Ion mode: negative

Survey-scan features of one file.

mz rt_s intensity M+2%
103.922 4 7.1e0 -
173.864 7 7.1e0 -
118.992 8 9.1e0 -
178.975 10 1.1e1 -
137.007 13 5.1e1 -
183.011 14 2.3e1 -
103.916 14 9.1e0 -
178.976 15 9.6e0 -
118.989 18 8.9e0 -
102.950 21 2.2e1 -
134.982 22 1.6e1 -
190.924 22 9.1e0 -
128.925 23 6.1e0 -
116.925 25 2.1e1 -
178.974 26 1.2e1 -
102.945 27 1.3e1 -
218.865 29 7.1e0 -
183.009 29 1.3e1 -
103.922 29 1.2e1 -
116.928 30 1.7e1 -
190.927 30 1.1e1 -
162.983 33 9.2e0 -
134.989 34 9.1e0 -
183.010 38 1.7e1 -
102.946 38 1.5e1 -
162.979 39 2.7e1 -
206.973 40 4.4e1 -
134.985 40 2.6e1 -
1088.783 43 6.3e1 -
276.953 43 5.7e1 -
1012.751 43 2.2e1 -
1102.761 43 7.0e1 -
556.866 43 6.7e1 -
1118.745 43 6.3e1 -
845.847 43 5.9e1 -
972.812 43 5.7e1 -
1233.716 43 5.4e1 -
536.860 43 5.3e1 -
780.795 43 4.9e1 -
427.910 43 4.7e1 -
506.896 43 4.4e1 -
292.927 43 3.4e1 -
550.837 43 3.0e1 -
1336.718 43 2.6e1 -
1362.689 43 2.6e1 -
1593.628 43 2.3e1 -
666.811 43 1.5e1 -
973.810 44 7.3e1 -
1235.710 44 6.6e1 -
442.888 44 6.0e1 -
428.899 44 5.7e1 -
1008.751 44 5.7e1 -
1136.717 44 5.6e1 -
1087.783 44 5.0e1 -
635.850 44 4.7e1 -
1364.688 44 4.6e1 -
907.760 44 4.5e1 -
1332.718 44 4.4e1 -
602.873 44 3.2e1 -
674.813 44 2.7e1 -
786.802 44 2.7e1 -
1448.667 44 2.4e1 -
915.737 44 1.7e1 -
426.918 44 6.1e1 -
1348.691 44 5.0e1 -
1022.733 44 5.0e1 -
908.758 44 4.2e1 -
118.963 44 3.3e1 -
1137.706 44 2.9e1 -
434.869 45 5.2e1 -
129.963 48 7.3e1 -
603.714 52 7.1e1 -
898.928 52 6.6e1 -
804.895 52 6.1e1 -
124.982 52 4.0e1 -
128.032 53 5.9e1 -
102.054 53 4.1e1 -
107.992 53 6.9e1 -
535.749 53 5.3e1 -
636.700 53 4.8e1 -
261.073 55 5.5e1 -
135.919 55 5.7e1 -
126.904 55 4.7e1 -
323.025 56 7.2e1 -
466.047 56 5.8e1 -
607.077 56 5.3e1 -
1298.203 56 5.3e1 -
688.127 56 6.9e1 -
469.000 56 5.7e1 -
885.967 57 6.7e1 -
128.033 57 5.3e1 -
624.914 58 7.2e1 -
822.064 58 5.8e1 -
690.885 58 5.5e1 -
143.045 58 4.7e1 -
165.907 58 3.9e1 -
259.017 58 5.2e1 -
660.889 58 3.5e1 -
316.734 59 4.2e1 -
107.991 59 3.7e1 -
678.913 59 3.1e1 -
318.738 59 1.8e1 -
920.964 60 5.1e1 -
481.946 60 3.1e1 -
165.902 60 2.3e1 -
440.078 60 4.4e1 -
765.805 60 2.8e1 -
135.026 60 2.6e1 -
988.885 60 2.6e1 -
910.055 60 1.7e1 -
697.845 61 5.4e1 -
765.789 61 2.5e1 -
443.992 61 2.2e1 -
661.878 61 6.6e1 -
713.873 61 4.9e1 -
905.013 61 2.6e1 -
710.926 62 4.5e1 -
884.806 62 2.1e1 -
795.812 62 5.2e1 -
368.811 62 5.2e1 -
629.875 62 4.4e1 -
194.928 62 4.3e1 -
234.878 62 3.1e1 -
379.075 62 2.1e1 -
259.019 63 3.5e1 -
605.012 63 2.3e1 -
577.957 63 7.2e1 -
535.032 63 5.9e1 -
955.056 63 3.2e1 -
660.878 63 2.4e1 -
819.132 64 4.2e1 -
549.047 64 2.8e1 -
270.836 64 2.8e1 -
614.942 64 2.3e1 -
651.041 64 2.0e1 -
542.687 64 1.9e1 -
383.758 64 1.1e1 -
589.957 64 9.1e0 -
137.008 65 3.2e1 -
491.983 65 2.6e1 -
612.952 66 5.6e1 -
288.060 66 1.2e1 -
477.028 66 4.3e1 -
575.009 66 3.3e1 -
686.964 66 1.2e1 -
173.007 67 4.0e1 -
323.031 67 3.7e1 -
748.858 67 1.7e1 -
740.913 67 1.3e1 -
612.940 67 4.5e1 -
733.070 67 2.6e1 -
129.017 67 2.4e1 -
286.803 67 1.3e1 -
160.003 67 6.1e0 -
128.033 68 1.9e1 -
703.927 68 1.5e1 -
209.063 69 4.9e1 -
836.849 70 9.6e0 -
561.913 70 2.5e1 -
145.013 70 1.6e1 -
494.923 70 7.1e0 -
560.008 71 2.7e1 -
488.983 71 2.1e1 -
191.023 71 1.1e1 -
107.996 71 6.1e0 -
137.005 72 3.7e1 -
271.916 72 7.1e0 -
785.008 73 1.6e1 -
322.857 73 1.5e1 -
116.003 73 1.1e1 -
272.092 74 1.6e1 -
270.837 74 1.0e1 -
137.009 74 3.6e1 -
568.036 75 9.4e0 -
113.023 75 6.8e0 -
639.068 76 2.3e1 -
112.988 76 2.3e1 -
566.153 77 6.4e1 -
173.008 77 4.9e1 -
654.022 77 1.6e1 -
174.016 77 9.1e0 -
748.092 77 8.1e0 -
176.029 77 2.9e1 -
435.948 77 1.3e1 -
488.969 77 7.1e0 -
116.926 78 1.4e1 -
342.116 78 8.5e0 -
323.026 78 3.8e1 -
323.887 79 1.8e1 -
145.010 79 1.6e1 -
333.048 79 7.5e0 -
473.139 79 5.5e1 -
183.011 80 1.2e1 -
782.210 80 3.8e1 -
507.968 80 1.6e1 -
119.032 80 1.6e1 -
163.058 81 6.3e1 -
525.966 81 3.1e1 -
648.027 81 2.4e1 -
179.049 81 2.2e1 -
101.021 81 1.8e1 -
754.986 81 1.0e1 -
523.951 81 6.2e1 -
723.193 81 1.8e1 -
338.072 82 5.3e1 -
392.038 82 4.0e1 -
183.014 83 2.0e1 -
259.013 83 2.4e1 -
362.009 83 1.8e1 -
381.989 84 1.7e1 -
764.029 84 2.2e1 -
463.977 84 9.1e0 -
167.022 85 5.4e1 -
787.025 85 4.4e1 -
456.955 85 2.4e1 -
332.007 85 1.3e1 -
706.044 85 9.7e0 -
177.035 85 1.8e1 -
443.991 85 1.3e1 -
289.064 85 1.3e1 -
441.997 86 5.8e1 -
785.018 86 5.5e1 -
868.999 86 2.2e1 -
242.080 86 1.8e1 -
495.928 86 1.3e1 -
870.972 86 1.2e1 -
466.050 86 2.8e1 -
765.051 86 1.5e1 -
799.067 86 1.0e1 -
185.047 86 1.0e1 -
330.036 87 3.4e1 -
479.951 87 2.3e1 -
1085.150 87 1.8e1 -
670.071 87 1.3e1 -
116.014 87 6.9e0 -
652.112 87 4.4e1 -
177.030 88 3.3e1 -
638.113 88 2.3e1 -
847.075 88 1.3e1 -
771.032 88 7.1e1 -
689.066 88 4.7e1 -
310.049 88 2.2e1 -
737.089 88 1.9e1 -
166.093 88 1.7e1 -
1118.043 88 8.1e0 -
160.005 89 6.1e1 -
705.038 89 5.1e1 -
653.106 89 3.9e1 -
354.059 89 3.7e1 -
913.249 89 3.6e1 -
635.127 89 2.5e1 -
691.051 89 2.4e1 -
135.054 89 2.3e1 -
289.072 89 1.5e1 -
183.010 89 1.3e1 -
354.988 89 1.1e1 -
179.044 89 7.2e1 -
703.055 89 6.7e1 -
404.039 89 6.4e1 -
704.044 89 4.8e1 -
801.991 89 2.5e1 -
613.152 89 2.2e1 -
354.982 89 1.5e1 -
551.006 89 1.0e1 -
952.909 89 7.1e0 -
665.098 90 3.8e1 -
328.054 90 3.7e1 -
749.049 90 3.7e1 -
743.010 90 1.9e1 -
802.983 90 1.7e1 -
211.090 90 1.3e1 -
153.066 90 1.2e1 -
256.092 90 8.1e0 -
167.073 90 6.6e0 -
969.175 90 4.8e1 -
457.957 90 3.9e1 -
459.950 90 1.2e1 -
274.101 90 1.2e1 -
1096.104 90 9.1e0 -
330.028 91 3.5e1 -
171.040 91 1.2e1 -
1007.127 91 9.9e0 -
748.034 91 6.4e1 -
137.006 91 4.4e1 -
332.017 91 3.0e1 -
554.914 91 1.1e1 -
1054.145 92 7.2e1 -
719.075 92 3.3e1 -
1056.133 92 3.2e1 -
970.184 92 2.4e1 -
760.077 92 1.9e1 -
789.008 92 1.9e1 -
1132.092 92 1.0e1 -
1246.021 92 7.1e0 -
488.986 92 2.0e1 -
195.034 92 1.4e1 -
914.247 92 1.3e1 -
392.026 93 5.7e1 -
332.010 93 4.4e1 -
1089.103 93 3.1e1 -
801.029 93 3.0e1 -
638.013 93 2.1e1 -
1244.033 93 1.2e1 -
690.939 93 9.1e0 -
133.052 93 7.8e0 -
486.957 93 3.2e1 -
662.091 93 2.8e1 -
558.059 93 1.2e1 -
259.013 94 5.0e1 -
274.991 94 4.6e1 -
1021.121 94 3.0e1 -
829.990 94 5.8e1 -
137.008 94 5.0e1 -
538.907 94 2.5e1 -
1022.088 94 1.2e1 -
112.981 94 8.1e0 -
739.021 94 7.6e0 -
135.967 95 2.8e1 -
788.011 95 2.6e1 -
1242.006 95 1.9e1 -
458.003 95 1.8e1 -
388.505 95 1.0e1 -
226.880 95 9.6e0 -
392.035 95 4.4e1 -
160.844 95 6.1e0 -
247.833 96 2.4e1 -
345.910 96 2.0e1 -
111.009 96 2.0e1 -
561.903 96 1.0e1 -
290.983 96 2.0e1 -
1190.045 96 1.9e1 -
888.984 96 7.1e0 -
632.956 97 1.2e1 -
142.997 98 1.6e1 -
115.001 98 4.8e1 -
469.979 98 9.1e0 -
381.891 99 1.8e1 -
920.933 99 1.5e1 -
863.025 100 4.2e1 61
515.942 100 3.8e1 -
566.047 100 1.0e1 -
756.019 100 4.0e1 -
833.016 100 2.6e1 -
1214.032 100 1.2e1 -
801.025 101 3.7e1 -
456.927 101 1.2e1 -
938.965 101 1.0e1 -
511.988 101 4.6e1 -
266.889 101 3.0e1 -
372.041 101 2.5e1 -
938.985 101 1.2e1 -
680.909 101 1.1e1 -
126.948 101 8.8e0 -
739.031 102 2.0e1 -
161.010 102 8.1e0 -
951.222 102 7.1e0 -
527.996 102 3.3e1 -
523.965 102 2.9e1 -
772.019 102 1.9e1 -
1162.063 102 9.1e0 -
526.946 103 5.1e1 -
758.025 104 2.2e1 -
440.939 104 1.9e1 -
263.938 104 1.2e1 -
837.941 104 1.1e1 -
145.052 104 8.1e0 -
769.039 104 5.9e1 -
422.041 104 1.0e1 -
375.933 104 8.1e0 -
389.159 104 6.1e0 -
161.985 105 4.2e1 -
720.024 105 2.3e1 -
772.038 105 2.3e1 -
116.017 105 1.8e1 -
1213.000 105 1.7e1 -
1159.010 105 1.6e1 -
667.096 105 1.3e1 -
797.983 105 1.1e1 -
1215.038 105 6.1e0 -
771.025 105 7.1e1 -
1189.029 105 6.0e1 -
1194.022 105 2.1e1 -
381.899 105 8.4e0 -
540.893 105 8.1e0 -
778.065 106 7.1e1 -
195.031 106 7.1e1 -
747.059 106 6.6e1 -
831.986 106 6.5e1 -
556.953 106 6.2e1 -
469.980 106 5.4e1 -
913.252 106 5.1e1 -
750.016 106 3.2e1 -
227.022 106 3.1e1 -
928.951 106 2.6e1 -
225.988 106 2.3e1 -
191.995 106 2.0e1 -
749.051 106 1.9e1 -
1244.041 106 1.9e1 -
300.994 106 1.6e1 -
261.009 106 1.5e1 -
